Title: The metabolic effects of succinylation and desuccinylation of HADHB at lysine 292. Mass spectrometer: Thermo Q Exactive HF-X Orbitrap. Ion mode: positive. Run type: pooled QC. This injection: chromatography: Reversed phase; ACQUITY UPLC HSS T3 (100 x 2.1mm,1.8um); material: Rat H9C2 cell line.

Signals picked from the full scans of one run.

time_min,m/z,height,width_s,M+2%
6.63,717.5942,9.2e6,36,-
6.63,772.5809,8.7e6,31,-
6.63,252.1592,5.6e6,4,-
6.63,790.6266,4.4e6,23,-
6.63,742.5756,4.2e6,11,-
6.63,707.5957,4.1e6,36,-
6.63,386.3270,4.1e6,8,-
6.63,344.3012,3.7e6,7,-
6.63,834.6704,3.1e6,4,-
6.63,219.1017,2.7e6,3,-
6.63,396.3309,2.0e6,17,-
6.63,785.6587,1.9e6,30,-
6.63,78.1761,1.9e6,37,-
6.63,496.2680,1.8e6,12,-
6.63,84.2866,1.6e6,31,-
6.63,524.2714,1.6e6,4,-
6.63,183.1341,1.5e6,12,-
6.63,480.3452,1.5e6,5,-
6.63,97.4092,1.3e6,4,-
6.63,78.2872,1.2e6,19,-
6.63,78.3998,1.1e6,11,-
6.63,86.9505,1.0e6,5,-
6.64,836.6150,5.9e6,26,-
6.64,461.3691,5.3e6,5,-
6.64,705.5291,5.1e6,26,-
6.64,327.2967,4.9e6,5,-
6.64,147.0803,4.5e6,4,-
6.64,84.5075,4.2e6,34,-
6.64,745.5604,3.6e6,10,-
6.64,437.3451,3.4e6,4,-
6.64,813.6169,3.2e6,25,-
6.64,271.3191,2.9e6,19,-
6.64,181.1222,2.7e6,5,-
6.64,328.3026,2.3e6,4,-
6.64,416.3175,2.2e6,4,-
6.64,234.1855,2.0e6,3,-
6.64,105.0829,1.9e6,5,-
6.64,703.6519,1.8e6,7,-
6.64,78.2850,1.7e6,31,-
6.64,125.5704,1.7e6,7,-
